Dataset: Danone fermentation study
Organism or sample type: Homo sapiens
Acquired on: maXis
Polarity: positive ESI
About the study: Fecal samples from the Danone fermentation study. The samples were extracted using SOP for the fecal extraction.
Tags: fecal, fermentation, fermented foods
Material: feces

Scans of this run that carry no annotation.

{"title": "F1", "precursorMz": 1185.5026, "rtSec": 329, "x": [1185.4930, 1128.4752, 1126.4844, 1125.4731, 1069.5011, 1065.4454, 1005.4462, 1005.4034, 946.4131, 885.3734, 825.3605, 765.3358, 623.3325, 585.3228, 564.3122, 551.3288, 444.2524, 365.1547, 356.2156, 337.1004, 317.1477, 175.1119], "h": [100, 6, 9, 16, 5, 13, 9, 6, 6, 5, 5, 5, 5, 5, 6, 4, 7, 5, 5, 6, 4, 11]}

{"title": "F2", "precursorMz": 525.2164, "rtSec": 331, "x": [523.3160, 505.3413, 424.3336, 409.1233, 397.2313, 381.1523, 353.1905, 347.1146, 337.2183, 321.2613, 320.1465, 261.1078, 211.0861, 207.1714, 197.0952, 155.0920, 152.1105, 149.0565, 135.0802, 123.1215, 106.0374, 83.0488], "h": [100, 46, 45, 61, 37, 49, 40, 65, 34, 60, 44, 100, 43, 37, 33, 51, 39, 60, 39, 43, 44, 33]}

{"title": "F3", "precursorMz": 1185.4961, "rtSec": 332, "x": [1185.4865, 1163.9061, 1126.4905, 1126.4304, 1125.4659, 1066.4600, 1065.4434, 869.3585, 762.4309, 761.3482, 585.2901, 540.2700, 523.2801, 507.3176, 497.1318, 461.2667, 366.1593, 278.9675, 259.1512, 217.1124, 195.1175, 145.1029], "h": [100, 6, 11, 9, 16, 6, 13, 8, 8, 7, 6, 8, 7, 6, 7, 11, 6, 6, 6, 6, 7, 6]}

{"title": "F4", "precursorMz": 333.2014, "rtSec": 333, "x": [333.2064, 299.2639, 289.1297, 271.1132, 265.8200, 261.2206, 246.1580, 240.2688, 219.1395, 217.1577, 213.0665, 195.1051, 195.0523, 153.1296, 151.0947, 149.0602, 126.1031, 124.9379, 84.0813], "h": [83, 5, 5, 7, 7, 12, 4, 5, 5, 4, 5, 6, 6, 6, 6, 100, 9, 5, 8]}

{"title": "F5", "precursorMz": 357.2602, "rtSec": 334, "x": [357.2603, 355.2775, 355.2408, 355.1933, 346.3295, 344.1514, 329.2655, 300.2079, 293.2242, 263.0713, 247.2406, 246.8707, 243.2138, 243.0507, 218.1603, 215.1771, 215.1258, 204.9382, 197.0144, 163.1441, 136.0506, 107.1478], "h": [100, 10, 13, 6, 7, 6, 4, 5, 5, 7, 5, 7, 5, 4, 6, 6, 8, 5, 5, 7, 5, 6]}

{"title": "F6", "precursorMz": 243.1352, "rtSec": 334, "x": [243.1371, 226.2279, 225.1792, 175.0969, 175.0347, 167.0863, 144.0972, 99.0849, 85.1028], "h": [100, 12, 13, 11, 9, 5, 7, 9, 8]}

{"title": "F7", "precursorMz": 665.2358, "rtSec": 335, "x": [661.3676, 353.1265, 352.1241, 351.1211, 338.1018, 337.1008, 335.2266], "h": [4, 5, 24, 100, 11, 49, 7]}

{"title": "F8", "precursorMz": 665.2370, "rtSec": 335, "x": [663.4163, 352.1225, 351.1207, 339.1073, 338.1069, 337.1054], "h": [5, 24, 100, 6, 18, 82]}

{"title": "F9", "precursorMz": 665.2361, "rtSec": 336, "x": [663.4185, 663.3713, 353.1260, 352.1236, 351.1192, 339.1084, 338.1076, 337.1051], "h": [6, 5, 6, 31, 91, 4, 20, 100]}

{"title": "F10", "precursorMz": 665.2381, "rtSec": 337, "x": [663.4286, 663.3829, 661.3736, 653.4206, 352.1204, 351.1203, 338.1073, 337.1011, 220.1914, 177.1260, 89.0584], "h": [24, 5, 4, 4, 11, 100, 21, 55, 6, 6, 11]}

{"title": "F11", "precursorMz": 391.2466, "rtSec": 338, "x": [391.2435, 389.1966, 383.1636, 368.8710, 357.1913, 347.6635, 333.2013, 327.1062, 314.1720, 308.9644, 295.0111, 279.2509, 274.1978, 273.1373, 258.8432, 257.0992, 235.0902, 222.1965, 206.9719, 205.0772, 158.9162, 155.1106], "h": [100, 13, 6, 7, 6, 7, 7, 7, 7, 10, 7, 7, 6, 6, 8, 6, 6, 6, 6, 7, 5, 9]}

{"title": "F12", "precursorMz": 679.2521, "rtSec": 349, "x": [366.1391, 365.1367, 338.1094, 337.1048], "h": [13, 52, 19, 100]}

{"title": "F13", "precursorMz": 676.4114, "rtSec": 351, "x": [676.4061, 366.1364, 365.1371, 338.1100, 337.1046], "h": [9, 10, 78, 11, 100]}

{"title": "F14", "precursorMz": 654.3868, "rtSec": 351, "x": [654.3854, 365.1298, 339.1147, 338.1069, 337.1041], "h": [8, 5, 6, 18, 100]}

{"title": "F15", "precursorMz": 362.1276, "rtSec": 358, "x": [362.1272, 164.0793, 163.0752, 105.0336], "h": [10, 12, 100, 25]}

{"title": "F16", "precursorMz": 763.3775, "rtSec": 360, "x": [423.2388, 422.2331, 421.2311, 419.1855, 366.1412, 365.1370, 321.1426], "h": [5, 22, 100, 5, 7, 34, 12]}

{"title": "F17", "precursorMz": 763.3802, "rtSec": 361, "x": [761.4973, 437.0479, 435.0871, 423.1058, 422.2334, 421.2320, 420.1818, 419.1876, 371.1636, 366.1350, 365.1342, 365.0373, 321.1438], "h": [5, 5, 5, 5, 11, 100, 4, 16, 4, 7, 60, 4, 8]}

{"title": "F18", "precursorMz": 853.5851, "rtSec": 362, "x": [853.5897, 851.5080, 850.6229, 850.0037, 849.5687, 808.9945, 807.9977, 723.4771, 675.9833, 655.9989, 639.3516, 580.3675, 515.3490, 511.3144, 508.3337, 447.2208, 365.1497, 338.8905, 311.2241, 254.1396, 133.0858, 85.0663], "h": [100, 3, 3, 3, 3, 2, 5, 4, 4, 3, 2, 3, 4, 6, 3, 3, 9, 2, 3, 3, 3, 3]}

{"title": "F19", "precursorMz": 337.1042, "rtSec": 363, "x": [337.1041, 335.2181, 335.0870, 321.2213, 319.2243, 319.1976, 313.0453, 289.1242, 283.1445, 277.0082, 257.1073, 253.0099, 242.1493, 233.0744, 217.1196, 209.1639, 209.0119, 165.0203, 142.9377, 91.0573, 83.0854], "h": [100, 22, 1, 1, 2, 2, 1, 1, 1, 1, 2, 1, 1, 1, 1, 1, 1, 1, 3, 1, 1]}

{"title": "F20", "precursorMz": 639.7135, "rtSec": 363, "x": [639.7134, 638.0555, 637.7241, 637.3516, 632.3901, 407.2085, 366.1374, 365.1373, 344.2267, 343.2223, 339.1544, 337.2059, 247.2104, 232.1287, 199.1273, 188.1072, 177.1128, 144.0758, 133.0852, 102.0670, 89.0582, 85.0987], "h": [100, 20, 18, 5, 7, 7, 8, 7, 4, 10, 5, 4, 5, 7, 5, 4, 6, 5, 7, 5, 9, 6]}

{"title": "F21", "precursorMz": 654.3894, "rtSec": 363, "x": [654.3884, 652.7331, 652.3960, 652.0331, 610.0341, 596.3411, 435.2303, 365.1341, 353.1994, 338.1100, 337.1041, 271.1538, 247.2066, 232.1350, 210.1194, 177.1085, 166.0925, 165.0859, 144.0781, 133.0781, 102.0685, 87.0460], "h": [100, 15, 12, 5, 4, 3, 3, 9, 3, 10, 29, 3, 4, 3, 5, 3, 3, 3, 3, 3, 3, 3]}

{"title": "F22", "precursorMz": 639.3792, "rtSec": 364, "x": [639.3767, 637.7209, 637.3649, 636.7423, 636.4525, 632.7243, 595.3372, 463.2497, 407.2100, 371.1617, 366.1361, 365.1350, 343.2223, 337.2054, 291.2339, 247.2068, 210.1169, 188.1047, 144.0773, 133.0867, 121.0626, 89.0594], "h": [100, 16, 4, 3, 3, 3, 3, 3, 3, 7, 3, 7, 3, 3, 6, 3, 3, 5, 4, 10, 3, 5]}

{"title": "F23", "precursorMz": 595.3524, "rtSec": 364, "x": [595.3492, 593.6911, 593.3669, 588.6918, 588.3595, 495.2487, 451.2321, 377.2413, 365.1375, 311.2010, 309.1707, 232.1300, 221.1391, 210.1146, 177.1113, 166.0902, 133.0849, 131.0701, 124.0822, 121.0659, 89.0599, 87.0450], "h": [100, 13, 3, 4, 3, 5, 4, 3, 2, 3, 2, 4, 3, 3, 7, 5, 9, 2, 4, 4, 16, 2]}

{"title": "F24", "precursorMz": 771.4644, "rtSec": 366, "x": [771.4631, 769.4877, 769.4037, 768.9870, 760.4710, 728.4174, 407.2073, 291.2329, 287.1795, 265.1641, 247.2041, 243.1220, 221.1394, 199.1252, 177.1117, 166.0882, 165.0918, 144.0761, 133.0854, 89.0591, 87.0445], "h": [100, 29, 1, 30, 3, 2, 1, 2, 2, 1, 2, 1, 1, 2, 4, 2, 2, 1, 6, 5, 1]}

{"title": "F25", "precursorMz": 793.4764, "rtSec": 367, "x": [793.4768, 791.5025, 790.9995, 790.4577, 790.0245, 789.5204, 789.4470, 782.9850, 782.4863, 749.9504, 451.2276, 407.2043, 371.1633, 292.2259, 291.2333, 287.1455, 265.1670, 227.1219, 177.1127, 133.0848, 124.0799, 89.0614], "h": [100, 23, 23, 2, 2, 2, 1, 2, 2, 2, 1, 2, 1, 2, 2, 2, 2, 2, 2, 4, 1, 2]}

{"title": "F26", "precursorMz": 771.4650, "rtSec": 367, "x": [771.4647, 769.4871, 769.4042, 769.3436, 768.9855, 760.9805, 760.4700, 728.9138, 705.9223, 705.4286, 407.2032, 291.2305, 247.2038, 177.1118, 144.0728, 133.0852, 89.0607, 87.0442], "h": [100, 24, 1, 1, 27, 2, 2, 1, 1, 2, 1, 2, 3, 4, 2, 5, 4, 2]}

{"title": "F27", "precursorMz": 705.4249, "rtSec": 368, "x": [705.4234, 703.4487, 702.9448, 695.4400, 694.9324, 694.4277, 365.1368, 291.2327, 247.2048, 243.1568, 221.1366, 177.1119, 133.0856, 89.0594, 85.1008], "h": [100, 19, 27, 1, 2, 3, 7, 1, 2, 1, 2, 3, 5, 3, 1]}

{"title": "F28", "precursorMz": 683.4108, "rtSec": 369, "x": [683.4107, 681.4348, 680.9330, 680.4076, 673.4207, 672.9203, 672.4197, 451.2279, 407.2092, 366.1411, 365.1342, 291.2312, 247.2062, 243.1546, 221.1384, 199.1245, 177.1112, 133.0856, 89.0601, 85.1014], "h": [100, 18, 24, 1, 1, 3, 3, 1, 1, 1, 1, 1, 2, 1, 2, 1, 3, 3, 3, 1]}

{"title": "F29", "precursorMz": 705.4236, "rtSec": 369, "x": [705.4240, 703.4500, 702.9453, 702.8521, 702.4266, 694.9440, 694.4348, 639.3871, 595.3526, 451.2260, 419.2270, 365.1361, 291.2304, 247.2033, 177.1083, 166.0894, 133.0858, 131.0719, 121.0664, 117.0922, 102.0673, 89.0593], "h": [100, 16, 24, 1, 1, 3, 3, 1, 1, 1, 1, 4, 2, 1, 1, 2, 2, 1, 1, 1, 1, 3]}

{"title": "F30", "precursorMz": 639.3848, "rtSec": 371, "x": [639.3845, 637.4064, 637.3215, 636.9066, 629.3994, 628.8966, 628.3952, 366.1333, 365.1361, 247.2061, 243.1493, 243.1182, 232.1291, 221.1401, 178.1131, 177.1124, 175.0939, 155.0937, 133.0872, 121.0674, 89.0606, 85.1027], "h": [100, 13, 1, 17, 1, 2, 5, 1, 2, 2, 1, 1, 2, 2, 1, 5, 1, 1, 4, 1, 3, 1]}

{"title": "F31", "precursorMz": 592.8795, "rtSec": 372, "x": [592.8801, 590.3936, 589.3924, 585.3725, 584.8704, 584.3621, 582.4152, 521.2928, 407.2056, 375.2007, 333.7186, 333.2150, 291.2329, 276.1607, 247.2098, 221.1363, 217.1054, 209.1179, 177.1124, 144.0770, 133.0855, 89.0586], "h": [100, 12, 16, 18, 21, 28, 15, 23, 11, 12, 14, 12, 14, 13, 11, 17, 11, 10, 17, 11, 40, 26]}

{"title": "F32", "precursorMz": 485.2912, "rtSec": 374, "x": [485.2924, 483.3059, 482.8184, 482.3395, 482.2873, 474.3032, 469.3573, 443.2555, 411.2377, 407.2020, 370.2454, 317.1633, 299.2560, 291.2307, 287.1398, 281.2380, 199.0865, 188.1035, 135.1191, 133.0861, 89.0603, 85.1024], "h": [100, 3, 3, 3, 4, 5, 4, 3, 4, 3, 2, 2, 5, 5, 3, 3, 2, 5, 3, 6, 6, 5]}

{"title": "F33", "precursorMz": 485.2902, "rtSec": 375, "x": [485.2905, 483.3120, 469.4119, 469.3510, 454.6776, 431.7260, 353.0751, 299.2653, 297.2410, 281.2500, 243.1496, 243.1252, 210.9333, 175.1656, 168.0918, 135.1167, 133.0872, 111.0716, 102.0640, 85.1048, 83.0898, 80.0549], "h": [100, 2, 2, 3, 2, 2, 2, 3, 2, 4, 2, 2, 2, 2, 2, 3, 5, 2, 4, 3, 2, 3]}

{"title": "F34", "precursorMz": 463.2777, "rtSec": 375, "x": [463.2781, 461.3653, 461.2730, 408.2141, 403.2114, 315.1704, 284.1846, 233.0707, 227.1884, 208.1244, 201.0975, 191.1057, 188.1010, 177.1125, 166.0895, 165.1265, 127.0339, 118.8688, 93.0692, 89.0583, 81.0295, 77.0070], "h": [100, 4, 7, 4, 3, 3, 5, 4, 6, 3, 3, 6, 3, 5, 3, 4, 5, 4, 5, 7, 3, 4]}

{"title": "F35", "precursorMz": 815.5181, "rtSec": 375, "x": [815.5121, 812.5620, 811.9969, 811.5760, 811.5272, 787.9907, 768.2523, 751.5357, 749.4827, 730.4052, 729.4189, 637.3758, 628.4158, 539.5284, 459.7122, 435.2353, 323.2637, 319.2271, 288.1533, 266.9186, 166.0894, 113.0625], "h": [100, 4, 2, 2, 2, 2, 2, 1, 2, 1, 3, 2, 1, 2, 1, 2, 2, 1, 1, 1, 1, 1]}

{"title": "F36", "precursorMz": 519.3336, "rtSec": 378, "x": [519.3331, 517.3707, 417.2422, 177.1138], "h": [65, 100, 7, 4]}

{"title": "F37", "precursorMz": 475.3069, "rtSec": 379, "x": [475.3083, 473.3436, 427.3073, 373.2148, 341.2015, 232.1294, 177.1139, 144.0774, 89.0583], "h": [87, 100, 4, 6, 4, 4, 10, 4, 11]}

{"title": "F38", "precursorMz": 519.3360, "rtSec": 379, "x": [519.3342, 517.3746, 517.3063, 516.4326, 509.3508, 508.8377, 508.3577, 485.2980, 439.3242, 175.1118, 102.0693, 99.1190, 89.0596], "h": [100, 68, 4, 4, 4, 6, 3, 3, 3, 3, 3, 3, 4]}

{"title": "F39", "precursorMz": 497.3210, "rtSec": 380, "x": [497.3214, 495.3436, 495.3015, 494.8428, 494.8043, 486.8316, 486.3328, 486.3032, 481.3308, 463.2620, 395.7269, 353.2160, 279.2139, 254.1417, 229.0459, 221.1406, 210.1149, 177.1122, 173.0201, 133.0854, 89.0597, 85.1022], "h": [100, 5, 6, 1, 3, 3, 2, 2, 2, 1, 2, 2, 2, 2, 3, 2, 2, 3, 3, 3, 3, 2]}

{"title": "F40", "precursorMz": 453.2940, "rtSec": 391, "x": [453.2931, 451.3769, 451.2975, 419.2311, 399.3123, 393.2110, 386.3246, 352.2061, 351.1969, 254.1455, 232.1331, 221.1383, 210.1141, 188.1030, 177.1114, 166.0925, 133.0850, 113.1282, 99.1144, 97.1049, 89.0583, 85.1025], "h": [100, 1, 1, 1, 1, 1, 1, 1, 4, 2, 1, 1, 2, 2, 3, 1, 5, 1, 1, 1, 4, 2]}

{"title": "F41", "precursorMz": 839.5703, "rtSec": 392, "x": [839.5718, 837.6049, 836.6315, 835.6138, 133.0835, 89.0587], "h": [100, 1, 1, 2, 1, 1]}

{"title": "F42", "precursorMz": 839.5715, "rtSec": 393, "x": [839.5723, 837.6176, 836.6204, 835.6211, 343.2224, 89.0603], "h": [100, 1, 2, 2, 1, 1]}

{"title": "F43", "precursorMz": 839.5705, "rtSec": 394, "x": [839.5697, 837.6035, 836.6339, 835.6175, 835.5087, 501.2590, 177.1121, 170.9506], "h": [100, 1, 1, 2, 1, 1, 1, 1]}

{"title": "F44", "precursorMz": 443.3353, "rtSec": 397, "x": [443.3346, 389.1719, 371.1571, 345.1766, 343.1644, 333.1033, 315.0950, 259.0315, 179.0673], "h": [100, 2, 1, 1, 1, 2, 2, 2, 1]}

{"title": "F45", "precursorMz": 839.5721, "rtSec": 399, "x": [839.5717, 836.6254, 836.4968, 835.6215, 704.7520, 445.2187], "h": [100, 2, 1, 2, 1, 1]}

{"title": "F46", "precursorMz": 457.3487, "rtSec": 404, "x": [457.3508, 455.3625, 455.2830, 453.7866, 453.7177, 449.3088, 431.0563, 402.4072, 399.1864, 377.2122, 351.2829, 337.0934, 307.1784, 283.2385, 283.1658, 232.1272, 225.1535, 203.1514, 183.1758, 177.0994, 119.0807, 109.0993], "h": [100, 4, 4, 2, 2, 4, 2, 3, 2, 2, 2, 2, 3, 2, 2, 2, 2, 2, 2, 2, 2, 2]}

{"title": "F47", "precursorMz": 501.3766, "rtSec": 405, "x": [501.3737, 499.3464, 499.3141, 499.1818, 457.3213, 443.3337, 442.8348, 431.2786, 389.2538, 339.1992, 249.9832, 234.1692, 230.1238, 188.1043, 163.0732, 146.1092, 133.0844, 122.0606, 117.0917, 103.0746, 90.9784, 89.0585], "h": [100, 2, 2, 1, 1, 3, 1, 1, 1, 2, 1, 2, 1, 2, 1, 1, 1, 2, 3, 1, 1, 1]}

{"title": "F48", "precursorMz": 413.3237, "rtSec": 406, "x": [413.3239, 411.3678, 411.3085, 396.3691, 395.3692, 356.2791, 355.2859, 344.2214, 313.2590, 311.2731, 269.2274, 231.1762, 217.1591, 215.1844, 213.1639, 201.1610, 185.1329, 161.1308, 151.1116, 148.1248, 130.1210, 124.0856], "h": [100, 4, 10, 4, 6, 2, 4, 3, 2, 2, 3, 5, 3, 2, 5, 4, 3, 2, 3, 3, 2, 2]}

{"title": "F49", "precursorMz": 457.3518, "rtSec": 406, "x": [457.3482, 455.3503, 455.2882, 455.2252, 438.3972, 437.5068, 437.3353, 407.3510, 399.3060, 367.2690, 283.2027, 275.0918, 254.1722, 248.1731, 247.1619, 233.1552, 229.1586, 215.1368, 208.1808, 207.1765, 189.1642, 135.1307], "h": [100, 13, 3, 2, 2, 2, 5, 2, 2, 2, 2, 2, 2, 3, 3, 2, 5, 2, 2, 7, 2, 2]}

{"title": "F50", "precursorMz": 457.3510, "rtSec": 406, "x": [457.3491, 455.3550, 454.2777, 436.3355, 422.3304, 413.5069, 375.1794, 351.1866, 325.2012, 283.1996, 263.1619, 247.1655, 233.1508, 229.1591, 215.1414, 207.1765, 189.1628, 175.1582, 140.9587, 135.0825, 133.0856, 80.9492], "h": [100, 12, 2, 2, 2, 2, 1, 1, 1, 2, 1, 2, 1, 3, 1, 3, 3, 1, 1, 1, 2, 2]}

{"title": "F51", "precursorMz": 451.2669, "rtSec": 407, "x": [451.2669, 449.2798, 436.3664, 433.3746, 431.3885, 412.3724, 396.0948, 381.1996, 372.2487, 358.3192, 334.9829, 311.2986, 291.0811, 243.2147, 239.1488, 201.1617, 197.1201, 189.1343, 149.0944, 134.0883, 133.0871, 103.0796], "h": [100, 8, 8, 8, 5, 4, 5, 5, 5, 6, 5, 5, 5, 4, 5, 4, 5, 6, 5, 4, 4, 5]}

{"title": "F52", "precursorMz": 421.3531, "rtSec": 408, "x": [421.3531, 377.3268, 367.1967, 355.2840, 293.1143, 281.0377, 271.2703, 251.1211, 240.1538, 239.1479, 195.1232, 183.2106, 177.1142, 163.0788, 158.9640, 155.0147, 151.0970, 134.0898, 133.0840, 99.1157, 89.0605, 84.0792], "h": [79, 8, 5, 14, 5, 6, 14, 7, 10, 100, 5, 23, 25, 5, 6, 6, 14, 11, 56, 10, 57, 7]}

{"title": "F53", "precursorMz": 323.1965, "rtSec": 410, "x": [323.1966, 321.2350, 307.2561, 304.1220, 294.2792, 265.2487, 262.9441, 233.1500, 220.1006, 219.1780, 189.1372, 180.0252, 154.1309, 149.1264, 148.1202, 136.9988, 131.1173, 119.0029, 110.1019, 101.0623, 96.0870, 79.0458], "h": [100, 26, 5, 5, 7, 7, 5, 8, 6, 4, 5, 5, 4, 5, 7, 5, 10, 5, 7, 5, 5, 7]}

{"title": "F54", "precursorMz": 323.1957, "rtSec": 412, "x": [323.1963, 321.1612, 320.3862, 307.2603, 289.1707, 281.1763, 280.2377, 253.1344, 215.1724, 196.0194, 135.1137, 129.0894, 127.1098, 97.1013, 97.0640], "h": [100, 4, 7, 7, 6, 5, 5, 4, 5, 8, 5, 5, 6, 4, 8]}

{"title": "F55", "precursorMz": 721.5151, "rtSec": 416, "x": [721.5089, 719.4804, 719.3793, 718.5142, 718.4069, 710.2762, 683.2515, 587.1038, 504.2652, 483.3459, 405.2529, 403.2876, 387.1149, 365.1325, 347.2487, 323.2128, 244.8613, 243.1249, 231.1175, 228.1307, 158.9846, 133.0833], "h": [100, 3, 2, 2, 2, 2, 2, 2, 2, 2, 2, 2, 2, 3, 1, 1, 1, 2, 1, 2, 2, 2]}

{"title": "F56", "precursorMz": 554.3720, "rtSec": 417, "x": [554.3700, 552.3920, 551.3257, 537.4138, 511.1489, 483.2526, 461.3227, 456.3170, 425.2942, 355.2729, 327.2070, 305.2435, 301.2108, 296.2031, 284.1842, 239.1231, 207.1406, 186.1237, 177.1117, 175.1298, 157.1270, 157.0961], "h": [100, 4, 3, 3, 3, 4, 5, 3, 2, 3, 3, 3, 3, 4, 2, 3, 3, 4, 4, 3, 3, 2]}

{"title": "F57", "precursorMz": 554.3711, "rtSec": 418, "x": [554.3735, 551.3749, 522.6340, 437.1580, 343.2292, 340.2285, 338.1143, 337.1025, 301.1418, 291.2187, 271.0565, 252.2126, 244.1583, 231.1624, 227.1351, 217.1149, 216.9286, 175.1381, 133.0887, 117.0891, 85.1024, 81.0333], "h": [100, 2, 3, 4, 2, 3, 3, 3, 2, 5, 3, 2, 3, 2, 3, 3, 3, 4, 6, 4, 4, 3]}

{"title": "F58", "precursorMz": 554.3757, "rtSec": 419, "x": [554.3715, 552.4028, 552.3514, 551.6434, 537.4453, 519.3777, 508.7109, 495.0177, 494.8789, 478.9641, 399.2083, 389.7635, 360.2580, 331.1911, 251.2376, 221.1160, 215.1393, 200.9530, 186.1261, 175.1304, 117.0902, 106.0521], "h": [100, 4, 4, 2, 2, 2, 2, 2, 2, 2, 2, 2, 2, 3, 2, 2, 2, 2, 2, 3, 6, 2]}

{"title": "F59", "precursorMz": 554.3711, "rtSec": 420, "x": [554.3740, 543.3846, 523.4882, 488.2952, 455.3456, 428.2896, 388.2502, 357.1902, 328.2111, 302.2054, 283.1365, 279.2409, 256.1595, 244.1629, 227.1081, 222.8837, 199.1410, 186.1244, 157.1053, 133.0838, 85.0620, 81.0316], "h": [100, 2, 2, 2, 2, 2, 2, 2, 1, 2, 2, 2, 2, 2, 2, 2, 2, 4, 2, 3, 2, 2]}

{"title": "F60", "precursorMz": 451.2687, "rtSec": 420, "x": [451.2712, 449.3300, 449.2847, 415.3557, 407.8552, 386.2452, 368.3132, 352.9016, 338.2000, 337.1147, 309.3126, 294.8967, 291.0412, 289.2196, 235.0016, 231.1284, 229.1944, 202.1077, 177.1122, 167.1072, 147.1190, 113.1314], "h": [100, 7, 3, 3, 3, 4, 5, 5, 3, 3, 3, 5, 3, 3, 3, 3, 5, 3, 6, 4, 4, 3]}

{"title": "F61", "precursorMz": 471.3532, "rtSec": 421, "x": [468.3306, 455.3386, 454.3407, 453.3367, 453.3006, 434.3108, 425.3333, 410.3034, 386.3363, 383.3210, 371.1395, 318.0738, 293.2829, 289.9228, 283.1757, 239.1511, 219.2136, 189.1646, 164.9232, 143.0676, 125.0959, 121.0643], "h": [20, 30, 45, 100, 17, 17, 26, 16, 25, 17, 16, 16, 19, 20, 15, 28, 26, 20, 22, 43, 19, 16]}

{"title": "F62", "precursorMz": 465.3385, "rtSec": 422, "x": [465.3325, 463.3507, 463.2875, 463.2105, 447.3469, 445.3401, 429.3339, 422.3508, 375.0177, 339.2898, 268.9591, 225.0446, 224.0716, 202.1605, 199.1446, 173.1021, 161.0980, 159.0945, 128.9563, 126.0056, 119.0480, 101.0595], "h": [100, 11, 7, 11, 6, 14, 8, 9, 8, 6, 6, 7, 7, 7, 8, 6, 7, 8, 8, 8, 7, 9]}

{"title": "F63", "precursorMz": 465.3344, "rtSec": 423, "x": [465.3349, 463.2498, 462.3343, 462.2947, 449.3765, 446.3427, 445.3640, 429.3360, 427.3617, 411.3204, 295.1019, 287.1067, 284.1821, 281.2435, 264.9260, 200.9336, 188.0708, 175.1484, 163.1506, 141.0934, 135.1121, 97.1022], "h": [100, 8, 8, 8, 26, 9, 8, 16, 10, 10, 7, 10, 7, 8, 8, 7, 23, 8, 12, 9, 9, 9]}
